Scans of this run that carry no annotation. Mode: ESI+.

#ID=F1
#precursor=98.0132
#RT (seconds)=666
# m/e | Abundance [%]
88.0056 | 100
//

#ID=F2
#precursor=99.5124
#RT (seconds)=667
# m/e | Abundance [%]
74.9335 | 7
88.0016 | 14
96.9146 | 8
97.0100 | 100
97.0921 | 4
98.0102 | 7
//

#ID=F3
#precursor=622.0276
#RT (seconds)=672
# m/e | Abundance [%]
115.0730 | 10
224.1463 | 11
242.8568 | 9
248.9171 | 8
254.9215 | 8
272.9754 | 7
293.0118 | 8
299.1299 | 7
304.1378 | 8
311.9406 | 8
364.2564 | 9
391.9835 | 8
400.7405 | 9
444.5315 | 8
450.9727 | 7
454.9541 | 9
524.7330 | 14
539.9375 | 9
539.9985 | 19
540.9617 | 9
556.5815 | 7
559.5959 | 7
572.6200 | 7
573.3630 | 8
604.0567 | 9
619.3587 | 21
620.4466 | 8
622.0276 | 100
//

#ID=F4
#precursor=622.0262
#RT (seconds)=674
# m/e | Abundance [%]
166.0923 | 7
186.1228 | 8
203.9734 | 10
207.1348 | 7
208.9611 | 10
210.8845 | 6
212.9162 | 6
243.9456 | 8
248.9163 | 8
287.9339 | 6
290.9269 | 5
333.9376 | 6
334.9560 | 6
336.1240 | 5
352.0173 | 5
393.9763 | 11
442.7388 | 7
452.7179 | 6
455.9595 | 5
475.9794 | 10
539.9739 | 10
554.6182 | 5
555.6243 | 5
581.6944 | 6
619.3712 | 33
620.3994 | 14
620.4415 | 6
622.0261 | 100
//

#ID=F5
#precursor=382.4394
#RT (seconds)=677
# m/e | Abundance [%]
117.9760 | 7
125.1328 | 7
127.1123 | 6
133.9763 | 9
150.9527 | 8
153.9311 | 10
175.9056 | 9
177.0222 | 8
179.9823 | 6
187.1139 | 7
237.1117 | 9
279.1079 | 8
290.1936 | 8
290.2197 | 6
294.8304 | 9
317.8533 | 6
320.8907 | 9
321.3073 | 7
325.7638 | 7
326.8026 | 8
338.3492 | 10
342.7549 | 10
361.8206 | 8
362.7831 | 10
365.8110 | 10
370.2592 | 8
380.3437 | 9
382.4411 | 100
//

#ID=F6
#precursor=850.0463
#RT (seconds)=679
# m/e | Abundance [%]
99.0857 | 9
137.1037 | 7
175.9867 | 6
245.0278 | 8
245.9426 | 9
247.0080 | 6
328.9572 | 5
340.9167 | 6
348.9401 | 6
377.2834 | 6
432.9293 | 7
544.0685 | 7
563.9622 | 8
564.9709 | 6
583.9581 | 8
623.6852 | 6
655.9528 | 8
655.9884 | 6
663.4058 | 5
675.9833 | 12
760.5947 | 6
780.2982 | 6
798.5767 | 5
808.0040 | 100
808.8275 | 5
808.9940 | 25
810.0027 | 6
850.0406 | 44
//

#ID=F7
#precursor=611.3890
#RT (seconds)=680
# m/e | Abundance [%]
87.0435 | 15
88.0466 | 4
189.0110 | 2
203.1292 | 3
229.1434 | 4
243.1522 | 2
247.8636 | 2
255.1531 | 2
258.1385 | 4
284.8128 | 2
284.8606 | 2
286.8336 | 2
287.1877 | 2
314.2204 | 2
331.2132 | 3
345.7311 | 2
387.7647 | 2
400.7311 | 2
424.7244 | 2
429.2788 | 2
504.7014 | 2
510.5534 | 3
559.3787 | 2
589.3567 | 3
604.0131 | 2
608.9128 | 17
609.4134 | 17
611.3862 | 100
//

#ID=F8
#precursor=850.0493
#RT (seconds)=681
# m/e | Abundance [%]
111.0125 | 6
131.0394 | 5
137.1048 | 5
175.9934 | 5
184.0718 | 5
185.9367 | 5
243.9368 | 4
245.9396 | 18
247.9282 | 4
338.1033 | 5
359.9566 | 4
388.9848 | 5
433.9120 | 4
449.7078 | 4
464.6872 | 5
675.9844 | 13
676.8113 | 5
691.4221 | 4
763.9794 | 5
790.0018 | 4
807.8520 | 5
807.9985 | 100
809.0098 | 20
809.0799 | 5
809.5388 | 4
847.9564 | 5
848.3026 | 4
850.0586 | 26
//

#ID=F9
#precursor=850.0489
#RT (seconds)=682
# m/e | Abundance [%]
87.0463 | 6
135.0421 | 7
200.9453 | 7
236.9538 | 9
245.9380 | 10
258.0485 | 5
259.9272 | 6
285.0070 | 7
299.9259 | 8
317.9466 | 5
324.8081 | 7
403.8984 | 5
408.9982 | 6
432.9433 | 5
498.9728 | 5
563.9586 | 7
655.9830 | 5
675.9656 | 11
683.4361 | 5
695.9955 | 7
702.5332 | 6
757.5542 | 5
807.8314 | 5
808.0019 | 100
808.9952 | 18
810.0006 | 7
846.5444 | 7
850.0490 | 20
//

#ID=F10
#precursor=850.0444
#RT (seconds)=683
# m/e | Abundance [%]
80.9488 | 6
158.9566 | 8
175.1343 | 6
237.0148 | 5
245.9370 | 6
246.9245 | 10
247.0547 | 5
321.2560 | 8
328.9546 | 6
384.7354 | 6
471.0324 | 5
473.2842 | 5
480.0023 | 6
506.8406 | 5
520.5682 | 5
564.9905 | 9
600.9839 | 5
675.9783 | 17
677.0016 | 8
695.9996 | 13
700.9545 | 7
805.4894 | 5
806.2319 | 7
807.8194 | 7
807.9992 | 100
808.9994 | 20
812.3253 | 7
850.0476 | 45
//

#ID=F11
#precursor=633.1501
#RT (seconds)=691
# m/e | Abundance [%]
81.0296 | 3
87.0427 | 5
101.0578 | 3
117.0911 | 2
168.0581 | 3
193.9906 | 3
203.1260 | 3
223.0629 | 5
224.0665 | 4
226.0380 | 3
251.9215 | 3
267.9978 | 3
281.0528 | 4
286.0074 | 4
288.0107 | 5
299.0595 | 6
307.7232 | 3
313.1989 | 3
335.7058 | 3
355.0678 | 7
356.0637 | 4
371.1056 | 4
373.1250 | 3
447.1298 | 4
589.8181 | 3
625.9662 | 3
631.4109 | 4
633.1519 | 100
//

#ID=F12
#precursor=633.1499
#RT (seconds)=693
# m/e | Abundance [%]
81.0004 | 3
87.0426 | 18
108.0884 | 3
162.9048 | 2
200.1206 | 4
203.1242 | 4
223.0657 | 8
225.0400 | 8
226.0384 | 3
227.0372 | 3
228.0309 | 3
244.1675 | 3
261.1746 | 3
266.9977 | 3
274.1766 | 3
285.0063 | 3
300.0674 | 5
301.0585 | 4
303.0511 | 3
342.7447 | 3
355.0595 | 3
371.0982 | 8
372.1187 | 3
373.1090 | 9
374.0927 | 6
447.1158 | 9
448.1213 | 4
633.1514 | 100
//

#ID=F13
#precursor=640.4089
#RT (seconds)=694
# m/e | Abundance [%]
87.0430 | 13
175.1330 | 1
203.1304 | 2
258.1650 | 2
285.8200 | 2
287.1760 | 2
317.7039 | 2
322.7635 | 1
341.2024 | 2
345.7317 | 2
390.3030 | 1
403.2666 | 1
425.7206 | 2
427.6728 | 2
446.7492 | 2
509.1459 | 2
525.7938 | 2
589.3810 | 1
616.2689 | 2
617.9229 | 3
619.3572 | 2
637.1019 | 2
637.1462 | 5
637.1944 | 2
637.4528 | 1
637.9308 | 11
638.4297 | 11
640.4095 | 100
//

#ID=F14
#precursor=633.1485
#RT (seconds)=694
# m/e | Abundance [%]
81.0293 | 14
87.0435 | 31
145.0805 | 10
227.0386 | 7
229.1219 | 7
256.1665 | 9
267.9976 | 8
279.1797 | 7
285.0099 | 11
287.0092 | 11
299.0595 | 9
300.0751 | 11
322.8694 | 7
347.7927 | 8
356.0737 | 23
357.0685 | 9
372.1041 | 9
374.7588 | 7
380.7841 | 9
399.2289 | 8
438.9571 | 8
466.2300 | 7
550.0004 | 9
586.0077 | 9
592.4985 | 8
626.9896 | 9
629.7369 | 8
633.1469 | 100
//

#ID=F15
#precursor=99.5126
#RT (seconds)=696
# m/e | Abundance [%]
84.9480 | 10
88.0053 | 28
97.0093 | 100
97.0741 | 11
//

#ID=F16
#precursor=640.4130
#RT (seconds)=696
# m/e | Abundance [%]
80.9427 | 2
97.0603 | 3
101.0922 | 2
117.0946 | 2
161.0747 | 2
211.1297 | 2
213.1245 | 2
229.1458 | 2
258.1367 | 2
258.1816 | 2
271.1551 | 2
311.2964 | 2
313.2039 | 2
354.8290 | 2
357.1859 | 3
382.4556 | 2
390.6891 | 2
391.2750 | 2
404.0841 | 2
539.9937 | 2
589.3752 | 2
617.4094 | 4
618.1878 | 3
630.0148 | 2
633.6399 | 2
637.9339 | 13
638.4398 | 13
640.4117 | 100
//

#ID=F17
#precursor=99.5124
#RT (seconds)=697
# m/e | Abundance [%]
88.0045 | 16
90.5064 | 8
97.0105 | 98
98.0018 | 7
99.5133 | 100
//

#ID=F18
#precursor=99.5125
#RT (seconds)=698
# m/e | Abundance [%]
88.0051 | 17
88.5049 | 11
97.0093 | 60
98.0077 | 15
99.5106 | 100
//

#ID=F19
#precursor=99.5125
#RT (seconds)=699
# m/e | Abundance [%]
79.9955 | 14
84.9934 | 16
88.0048 | 28
89.0004 | 10
97.0091 | 100
//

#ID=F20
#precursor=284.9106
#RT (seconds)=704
# m/e | Abundance [%]
83.0208 | 46
116.9694 | 44
118.9662 | 31
139.0021 | 43
179.1706 | 47
192.8705 | 31
202.8490 | 31
202.8676 | 29
208.8848 | 30
210.8821 | 73
215.8874 | 36
220.8689 | 39
228.8963 | 77
228.9315 | 33
233.8959 | 99
238.2481 | 37
242.2857 | 67
252.9101 | 36
253.9083 | 44
254.8837 | 33
256.8905 | 31
261.8964 | 100
263.8955 | 53
271.0565 | 31
279.8963 | 79
281.9025 | 37
282.8542 | 39
283.2538 | 33
//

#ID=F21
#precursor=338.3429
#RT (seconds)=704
# m/e | Abundance [%]
97.1023 | 10
113.1342 | 9
135.1204 | 19
137.1379 | 6
142.1230 | 6
155.1396 | 8
162.9018 | 8
167.1349 | 10
168.1400 | 7
171.0250 | 7
181.1610 | 6
184.1675 | 9
192.1658 | 6
195.1789 | 7
201.8672 | 7
218.9011 | 7
235.9032 | 7
240.2353 | 7
254.2858 | 6
258.9143 | 6
272.8619 | 8
308.9104 | 10
318.1899 | 8
319.2955 | 9
321.3145 | 31
326.7429 | 9
331.8873 | 10
338.3381 | 100
//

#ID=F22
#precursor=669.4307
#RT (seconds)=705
# m/e | Abundance [%]
80.9481 | 5
82.0440 | 3
87.0449 | 6
145.0877 | 4
200.1194 | 2
203.1289 | 6
233.1831 | 3
241.1057 | 3
279.2235 | 3
307.1584 | 3
316.2148 | 2
618.7838 | 3
631.4706 | 2
642.7961 | 3
666.6801 | 4
666.7644 | 3
666.9579 | 12
667.1081 | 6
667.2344 | 2
667.3939 | 3
667.4518 | 13
667.7850 | 3
667.9221 | 3
669.4307 | 100
//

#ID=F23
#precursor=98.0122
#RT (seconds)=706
# m/e | Abundance [%]
78.9993 | 94
87.9954 | 100
//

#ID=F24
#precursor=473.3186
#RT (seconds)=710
# m/e | Abundance [%]
92.0212 | 5
131.0824 | 5
171.0170 | 4
173.0411 | 9
223.1075 | 6
249.0389 | 5
249.0652 | 31
250.0717 | 14
270.9728 | 7
284.8198 | 6
303.8289 | 5
304.1267 | 7
305.0969 | 9
305.1310 | 28
316.2533 | 4
322.9323 | 4
331.0080 | 9
360.9929 | 5
361.1942 | 100
362.1982 | 26
413.1248 | 5
417.2562 | 43
418.2597 | 6
424.7208 | 7
471.2199 | 4
471.2648 | 5
471.3346 | 21
473.3136 | 67
//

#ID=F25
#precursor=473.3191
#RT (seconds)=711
# m/e | Abundance [%]
152.9829 | 5
154.0033 | 6
175.9824 | 5
196.9732 | 8
228.8612 | 8
238.0380 | 6
249.0668 | 31
262.8320 | 4
284.8099 | 14
286.8185 | 5
304.9474 | 4
305.1303 | 50
305.8422 | 6
306.1241 | 5
307.1089 | 8
334.8343 | 7
361.1465 | 5
361.1933 | 70
362.1926 | 24
381.2026 | 4
384.7350 | 4
392.7702 | 5
417.1959 | 7
417.2606 | 37
419.7875 | 5
470.3242 | 5
471.3294 | 45
473.3143 | 100
//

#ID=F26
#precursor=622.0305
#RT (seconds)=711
# m/e | Abundance [%]
87.0448 | 10
137.0141 | 8
157.1211 | 9
176.9934 | 14
190.9000 | 15
207.0936 | 8
212.9213 | 8
215.1676 | 8
284.8153 | 10
289.9540 | 15
293.2055 | 9
339.2558 | 9
393.9705 | 14
418.7181 | 9
451.3826 | 13
453.1365 | 8
514.7561 | 8
529.3876 | 13
540.4962 | 12
573.3250 | 11
578.4299 | 9
619.3358 | 20
619.3779 | 37
619.4478 | 12
620.3694 | 15
620.4207 | 11
620.5029 | 8
622.0327 | 100
//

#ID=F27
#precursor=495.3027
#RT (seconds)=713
# m/e | Abundance [%]
86.0991 | 25
115.9641 | 28
154.1366 | 26
156.1406 | 21
162.9071 | 37
179.1445 | 15
180.9131 | 15
189.0523 | 17
208.8466 | 18
242.2763 | 16
308.8834 | 17
320.8781 | 18
321.8713 | 17
326.8788 | 20
331.9390 | 16
357.8000 | 16
373.2368 | 16
375.8245 | 18
388.8419 | 19
396.0834 | 18
405.6987 | 15
407.6920 | 16
425.7301 | 20
428.8944 | 22
456.2262 | 18
492.2757 | 18
493.2189 | 31
495.3061 | 100
//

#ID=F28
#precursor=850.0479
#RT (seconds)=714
# m/e | Abundance [%]
80.9360 | 5
133.0804 | 5
177.1186 | 6
180.9282 | 4
194.0064 | 6
244.9411 | 5
297.8802 | 4
319.9324 | 8
335.7456 | 6
429.2744 | 5
431.9508 | 6
563.0018 | 6
563.9653 | 6
631.3602 | 6
670.3730 | 6
676.9640 | 5
694.0136 | 7
695.9835 | 7
793.5391 | 4
805.4349 | 5
807.9988 | 100
809.0011 | 22
810.0032 | 5
846.0683 | 5
850.0486 | 31
//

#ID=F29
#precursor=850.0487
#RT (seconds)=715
# m/e | Abundance [%]
87.0436 | 10
189.9421 | 4
246.9187 | 5
320.9235 | 6
431.9326 | 5
558.4936 | 5
578.2880 | 4
675.9840 | 16
807.9960 | 100
808.9974 | 17
846.1295 | 5
850.0376 | 34
//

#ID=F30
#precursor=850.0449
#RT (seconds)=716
# m/e | Abundance [%]
81.1122 | 6
178.9927 | 5
239.0004 | 8
248.9154 | 8
293.1686 | 7
294.1935 | 11
297.9311 | 8
317.9376 | 5
319.9299 | 13
339.9413 | 9
376.1953 | 6
446.7199 | 5
482.9975 | 5
484.5019 | 6
543.9604 | 11
559.5178 | 9
675.9777 | 15
691.4055 | 5
705.5106 | 6
706.5654 | 6
730.8203 | 6
803.2263 | 5
807.4264 | 6
807.8876 | 5
808.0038 | 100
809.0009 | 13
847.6132 | 7
850.0468 | 44
//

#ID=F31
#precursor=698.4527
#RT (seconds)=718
# m/e | Abundance [%]
81.0301 | 2
87.0428 | 3
101.0970 | 2
185.1102 | 1
200.1233 | 3
203.1338 | 1
229.1404 | 3
239.0406 | 2
258.1612 | 1
316.2163 | 2
417.2417 | 1
430.2288 | 1
490.7345 | 1
675.4518 | 3
675.9489 | 2
676.4496 | 2
676.5046 | 2
695.9703 | 26
696.4745 | 17
696.8911 | 2
698.4524 | 100
//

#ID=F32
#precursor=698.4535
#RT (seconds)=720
# m/e | Abundance [%]
82.9433 | 1
87.0438 | 9
157.1249 | 1
200.1236 | 2
203.1269 | 2
233.1741 | 1
309.2377 | 1
313.1971 | 2
559.5171 | 1
632.5837 | 1
639.3203 | 1
655.4476 | 1
675.4661 | 2
675.9597 | 3
695.9761 | 19
696.4764 | 19
698.4514 | 100
//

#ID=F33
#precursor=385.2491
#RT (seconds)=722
# m/e | Abundance [%]
82.1001 | 28
135.0393 | 46
156.1371 | 27
157.0761 | 30
160.9946 | 31
161.9657 | 31
163.9871 | 28
185.8792 | 61
192.0640 | 28
273.1186 | 72
275.8547 | 28
297.2992 | 16
302.7988 | 26
313.3217 | 30
338.3357 | 62
361.7814 | 36
370.7633 | 28
379.8439 | 27
383.2798 | 100
//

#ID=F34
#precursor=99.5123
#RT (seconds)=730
# m/e | Abundance [%]
88.0041 | 23
97.0040 | 100
98.0026 | 46
//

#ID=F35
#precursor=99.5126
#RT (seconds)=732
# m/e | Abundance [%]
80.9424 | 10
88.0049 | 36
89.0027 | 17
97.0107 | 100
//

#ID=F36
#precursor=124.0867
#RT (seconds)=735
# m/e | Abundance [%]
84.0558 | 5
92.9442 | 3
115.9694 | 6
124.0855 | 100
//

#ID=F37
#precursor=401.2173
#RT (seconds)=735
# m/e | Abundance [%]
111.8431 | 19
161.1288 | 11
171.0478 | 14
192.8713 | 13
208.0381 | 16
222.9628 | 11
248.0684 | 19
251.0687 | 12
324.6534 | 12
325.1496 | 14
352.6790 | 100
353.1849 | 55
353.6856 | 54
354.1782 | 40
357.1745 | 14
360.1860 | 25
361.1486 | 18
361.1987 | 15
371.1942 | 12
380.8913 | 14
389.7031 | 60
390.2160 | 20
390.7062 | 22
391.7217 | 25
397.7045 | 12
399.2014 | 17
399.2433 | 24
399.3207 | 12
//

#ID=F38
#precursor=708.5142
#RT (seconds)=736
# m/e | Abundance [%]
87.0441 | 10
251.0501 | 7
327.0787 | 18
343.2131 | 4
383.1409 | 23
384.1466 | 4
439.2084 | 43
440.2060 | 6
454.3229 | 4
495.2641 | 60
496.2676 | 19
551.3257 | 59
552.3246 | 22
607.3920 | 76
608.3942 | 23
609.4195 | 4
663.4512 | 62
663.6720 | 4
664.4531 | 30
664.5015 | 5
665.4639 | 10
705.4654 | 19
705.8090 | 24
706.1367 | 13
706.4766 | 6
706.5316 | 4
706.8326 | 7
708.5120 | 100
//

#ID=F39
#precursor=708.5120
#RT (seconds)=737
# m/e | Abundance [%]
87.0433 | 5
117.0901 | 5
203.1316 | 7
251.0481 | 5
327.0800 | 21
328.0824 | 8
383.1446 | 19
384.1422 | 5
439.2022 | 40
440.2092 | 14
441.2103 | 5
495.2679 | 85
496.2699 | 21
551.2753 | 6
551.3271 | 56
552.3369 | 19
607.3427 | 6
607.3903 | 62
608.3937 | 37
609.4021 | 8
663.4528 | 98
664.4661 | 22
705.4646 | 15
705.8055 | 17
706.1288 | 8
706.4820 | 8
706.8067 | 14
708.5133 | 100
//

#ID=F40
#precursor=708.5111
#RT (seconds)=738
# m/e | Abundance [%]
87.0438 | 4
327.0785 | 17
328.0833 | 5
363.1659 | 4
383.1425 | 14
384.1473 | 7
439.2034 | 61
440.2044 | 12
495.2666 | 60
496.2646 | 22
551.3242 | 50
552.3268 | 12
553.3365 | 4
607.3035 | 4
607.3896 | 61
608.3958 | 13
609.3958 | 5
627.9830 | 4
663.4561 | 85
664.3904 | 4
664.4540 | 32
665.4568 | 14
705.4531 | 21
705.7992 | 15
706.1357 | 4
706.4800 | 11
706.8065 | 4
708.5096 | 100
//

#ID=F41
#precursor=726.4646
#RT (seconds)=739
# m/e | Abundance [%]
495.2655 | 6
607.3917 | 5
663.4553 | 13
664.4576 | 8
685.4361 | 100
686.4387 | 44
687.4432 | 10
//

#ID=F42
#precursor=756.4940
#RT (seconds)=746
# m/e | Abundance [%]
87.0438 | 5
145.0867 | 1
200.1217 | 1
229.1398 | 2
233.1841 | 1
283.1496 | 1
316.2099 | 1
341.2025 | 1
560.3710 | 1
647.4228 | 1
648.4138 | 1
663.4541 | 2
669.4277 | 1
685.4343 | 2
686.4402 | 1
691.4159 | 1
691.9229 | 3
692.4171 | 2
692.9138 | 2
693.3942 | 1
710.4878 | 2
733.4877 | 7
733.9885 | 3
734.4916 | 1
754.0123 | 19
754.5166 | 18
754.9779 | 2
756.4942 | 100
//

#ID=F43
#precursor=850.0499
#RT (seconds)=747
# m/e | Abundance [%]
135.0085 | 8
184.0753 | 6
189.1126 | 6
291.8806 | 6
305.8699 | 6
318.0230 | 6
320.2488 | 8
383.3187 | 10
401.2689 | 6
431.9466 | 7
451.9534 | 10
482.9404 | 6
675.9767 | 12
685.4299 | 40
686.3752 | 7
686.4281 | 11
693.9919 | 9
695.9908 | 8
765.3700 | 19
766.3873 | 9
767.3712 | 7
768.3748 | 6
772.5209 | 6
807.9957 | 100
809.0113 | 25
847.3201 | 6
847.5803 | 7
850.0571 | 22
//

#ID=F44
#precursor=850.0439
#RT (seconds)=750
# m/e | Abundance [%]
185.1079 | 5
210.0580 | 5
247.9349 | 5
338.1269 | 4
593.2184 | 4
640.4057 | 5
675.9590 | 5
685.4321 | 37
686.4481 | 10
687.4398 | 5
693.9904 | 5
765.3709 | 7
766.3839 | 6
767.4103 | 4
807.9344 | 7
808.0018 | 100
809.0153 | 19
810.0211 | 5
817.5555 | 5
845.5887 | 6
846.0223 | 8
846.0965 | 21
846.5651 | 5
846.6423 | 10
850.0555 | 27
//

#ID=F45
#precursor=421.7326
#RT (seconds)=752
# m/e | Abundance [%]
85.0429 | 12
149.0221 | 86
191.1437 | 26
200.8873 | 13
222.0519 | 21
236.0174 | 17
248.0684 | 17
251.1417 | 13
271.1130 | 14
276.1683 | 28
352.6774 | 100
353.0883 | 13
353.1762 | 48
353.6756 | 39
354.1766 | 49
354.6759 | 22
360.1847 | 18
373.2025 | 16
381.2129 | 16
389.7091 | 49
390.2145 | 66
390.7084 | 61
391.2209 | 26
391.7344 | 20
403.1985 | 15
404.2110 | 13
408.2430 | 15
419.3141 | 15
//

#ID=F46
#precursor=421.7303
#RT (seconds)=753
# m/e | Abundance [%]
149.0230 | 79
168.0282 | 16
191.1413 | 17
209.1320 | 12
218.9236 | 11
246.0557 | 12
275.1624 | 13
284.8086 | 11
306.0162 | 12
307.0052 | 12
338.0303 | 11
352.6753 | 68
353.1776 | 100
353.6779 | 46
353.8029 | 11
360.1932 | 14
361.6829 | 13
379.2289 | 11
381.2074 | 19
388.2069 | 13
388.7052 | 20
389.7135 | 66
390.2271 | 29
390.7159 | 27
391.2083 | 40
395.8567 | 13
399.7094 | 11
403.2015 | 13
//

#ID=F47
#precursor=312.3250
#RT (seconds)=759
# m/e | Abundance [%]
83.0819 | 8
115.9601 | 4
137.0866 | 10
145.1375 | 9
184.8871 | 5
206.8992 | 7
230.8696 | 6
252.8769 | 4
268.2963 | 11
269.2985 | 12
272.2904 | 8
288.8860 | 9
289.9071 | 6
297.3246 | 9
310.1048 | 5
310.1842 | 5
310.3155 | 11
312.3223 | 100
//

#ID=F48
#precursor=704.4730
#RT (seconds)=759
# m/e | Abundance [%]
81.0321 | 2
87.0459 | 4
99.0791 | 3
157.1256 | 4
184.0741 | 8
327.0721 | 2
439.2032 | 8
440.2007 | 3
495.2632 | 7
551.3160 | 7
585.3857 | 3
607.3787 | 3
626.7858 | 2
660.5876 | 2
662.4442 | 3
663.4568 | 12
664.4478 | 3
681.4365 | 2
681.4702 | 4
682.4642 | 2
701.1284 | 4
701.4449 | 3
701.5748 | 6
702.0025 | 11
702.4956 | 9
702.5414 | 2
702.9495 | 3
704.4706 | 100
//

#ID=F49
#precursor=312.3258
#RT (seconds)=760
# m/e | Abundance [%]
107.9556 | 7
109.1019 | 7
143.9725 | 5
179.0835 | 5
181.1528 | 3
184.8990 | 9
225.0950 | 5
242.8509 | 4
250.9067 | 4
270.2818 | 18
272.0268 | 7
273.0304 | 5
288.8547 | 6
293.2194 | 6
293.2547 | 5
293.9651 | 5
307.8626 | 5
310.1873 | 6
310.2255 | 6
310.3153 | 6
312.3222 | 100
//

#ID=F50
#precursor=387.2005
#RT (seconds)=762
# m/e | Abundance [%]
80.9478 | 22
82.9418 | 6
119.9632 | 9
161.9644 | 5
168.0800 | 7
168.9650 | 5
175.1296 | 9
184.8882 | 7
190.9048 | 10
197.0634 | 9
213.8789 | 5
216.9207 | 7
277.2166 | 10
310.8306 | 5
322.3270 | 7
339.3487 | 6
341.1921 | 8
356.8500 | 7
359.8420 | 11
363.8286 | 9
379.8263 | 6
382.8059 | 5
383.9690 | 6
385.2159 | 5
385.2544 | 50
385.2969 | 9
385.3417 | 7
387.1984 | 100
//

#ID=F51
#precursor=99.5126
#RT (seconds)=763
# m/e | Abundance [%]
97.0083 | 100
99.5113 | 23
//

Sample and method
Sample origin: Mus musculus
Acquired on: maXis
Treatment: saline, Streptococcus
Material: urine
Title: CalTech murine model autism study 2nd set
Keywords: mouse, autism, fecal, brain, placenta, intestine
